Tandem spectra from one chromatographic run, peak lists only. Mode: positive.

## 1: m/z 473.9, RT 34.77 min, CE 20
474.0 100

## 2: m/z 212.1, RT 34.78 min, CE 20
212.1 100

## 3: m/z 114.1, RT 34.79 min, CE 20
70.1 64
114.1 100

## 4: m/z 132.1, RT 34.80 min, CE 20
84.1 17
86.1 100
89.1 25

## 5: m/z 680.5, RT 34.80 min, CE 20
607.4 26
608.4 7
663.5 100
664.5 48
665.5 12

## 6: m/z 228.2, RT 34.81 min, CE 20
67.1 60
95.1 100
109.1 71

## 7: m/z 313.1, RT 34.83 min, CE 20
91.1 100
149.0 27
311.2 34

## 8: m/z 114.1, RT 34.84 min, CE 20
70.1 100
114.1 95

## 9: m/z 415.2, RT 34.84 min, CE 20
119.1 100
135.1 22

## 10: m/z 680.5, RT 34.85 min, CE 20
607.4 24
608.4 11
663.5 100
664.5 51
665.5 17

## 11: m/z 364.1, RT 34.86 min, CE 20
114.1 100

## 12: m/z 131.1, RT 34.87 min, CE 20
86.1 100
89.1 18

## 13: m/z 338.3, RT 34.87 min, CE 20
90.1 65
338.4 100

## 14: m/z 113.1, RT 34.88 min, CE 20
70.1 100

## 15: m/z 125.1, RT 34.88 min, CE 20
84.0 65
125.1 100

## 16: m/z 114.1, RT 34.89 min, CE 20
70.1 100
114.1 77

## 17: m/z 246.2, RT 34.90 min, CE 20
246.2 100

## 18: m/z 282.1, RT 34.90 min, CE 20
73.0 59
282.1 100

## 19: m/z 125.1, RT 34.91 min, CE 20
84.0 83
125.1 100

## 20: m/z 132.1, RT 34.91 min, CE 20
84.1 26
86.1 100

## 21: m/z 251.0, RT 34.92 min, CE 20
197.0 69
224.0 100
242.0 51
251.0 50

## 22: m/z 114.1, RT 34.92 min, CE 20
70.1 99
114.1 100

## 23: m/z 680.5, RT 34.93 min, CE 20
607.4 18
608.4 9
663.5 100
664.5 47
665.5 10

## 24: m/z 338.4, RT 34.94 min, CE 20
90.1 81
338.4 100

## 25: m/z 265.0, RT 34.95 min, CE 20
99.0 12
197.0 14
224.0 43
242.0 41
251.0 100
252.0 17

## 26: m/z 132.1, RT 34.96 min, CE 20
84.1 16
86.1 100
89.1 23

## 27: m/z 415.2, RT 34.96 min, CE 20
119.1 100
135.1 27

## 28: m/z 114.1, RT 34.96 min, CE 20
70.1 100
114.1 73

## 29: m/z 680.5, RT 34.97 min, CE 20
607.4 18
608.4 9
663.5 100
664.5 47
665.5 14

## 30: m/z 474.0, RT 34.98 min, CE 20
465.0 88
474.0 100

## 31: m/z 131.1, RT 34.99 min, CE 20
86.1 100

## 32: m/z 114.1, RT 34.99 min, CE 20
70.1 74
114.1 100

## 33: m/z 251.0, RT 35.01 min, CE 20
197.0 84
224.0 100
242.0 85
251.0 75

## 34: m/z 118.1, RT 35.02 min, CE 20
70.1 13
72.1 100

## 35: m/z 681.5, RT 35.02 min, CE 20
607.4 26
663.5 100
664.5 53
665.5 12

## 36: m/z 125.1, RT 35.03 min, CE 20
125.1 100

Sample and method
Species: Homo sapiens
MS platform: Bruker Impact II QqTOF
Preparation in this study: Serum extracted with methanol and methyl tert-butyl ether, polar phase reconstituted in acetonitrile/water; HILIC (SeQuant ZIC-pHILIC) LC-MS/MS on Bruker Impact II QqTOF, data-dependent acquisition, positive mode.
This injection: material: serum; clinical group: compensated NAFLD-related cirrhosis; method: HILIC; SeQuant ZIC-pHILIC Column; Bruker Impact II QqTOF; chromatography: HILIC; SeQuant ZIC-pHILIC Column
Project: Cirrhosis-related metabolomics study
